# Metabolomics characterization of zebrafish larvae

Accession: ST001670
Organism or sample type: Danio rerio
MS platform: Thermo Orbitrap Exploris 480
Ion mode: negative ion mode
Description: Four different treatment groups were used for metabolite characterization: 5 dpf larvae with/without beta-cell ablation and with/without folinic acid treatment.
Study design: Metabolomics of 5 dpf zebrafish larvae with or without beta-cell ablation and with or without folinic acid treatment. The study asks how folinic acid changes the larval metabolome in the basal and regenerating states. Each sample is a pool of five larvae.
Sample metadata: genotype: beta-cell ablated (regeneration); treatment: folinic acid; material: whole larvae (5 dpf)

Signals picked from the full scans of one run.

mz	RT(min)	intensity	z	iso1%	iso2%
71.014	11.68	5.7e4	-	-	-
85.004	11.69	3.9e5	-	-	-
112.986	11.69	3.4e5	-	-	-
120.032	11.69	2.3e5	-	-	-
101.024	11.69	1.8e5	-	-	-
126.965	11.70	4.3e5	-	-	-
202.066	11.70	6.7e4	-	-	-
202.091	11.70	5.8e4	-	-	-
116.929	11.74	5.2e5	-	-	-
117.929	11.74	6.6e4	-	-	-
202.090	11.75	6.3e4	-	-	-
97.041	11.77	8.9e4	-	-	-
162.982	11.77	7.3e4	-	-	-
104.043	11.79	1.7e5	-	-	-
94.981	11.80	1.6e5	-	-	-
196.903	11.80	8.5e4	-	-	-
74.025	11.80	7.9e4	-	-	-
273.883	11.80	7.0e4	-	-	-
236.953	11.82	3.4e5	-	-	-
80.002	11.84	6.6e4	-	-	-
112.052	11.85	1.5e5	-	-	-
134.047	11.86	8.9e4	-	-	-
112.986	11.87	3.3e5	-	-	-
272.883	11.87	2.8e5	-	-	-
202.091	11.87	6.9e4	-	-	-
237.953	11.87	5.6e4	-	-	-
171.139	11.90	5.7e4	-	-	-
195.906	11.91	2.4e5	1	10	-
642.092	11.92	1.1e5	-	-	-
116.929	11.95	5.8e5	-	-	-
101.024	11.96	1.6e5	-	-	-
85.004	12.02	4.0e5	-	-	-
192.911	12.03	7.6e4	-	-	-
256.236	12.05	5.7e4	-	-	-
127.001	12.07	5.0e5	-	-	-
120.032	12.08	2.1e5	-	-	-
93.021	12.08	1.2e5	-	-	-
99.006	12.12	1.2e5	-	-	-
98.972	12.12	8.9e4	-	-	-
85.004	12.16	4.0e5	-	-	-
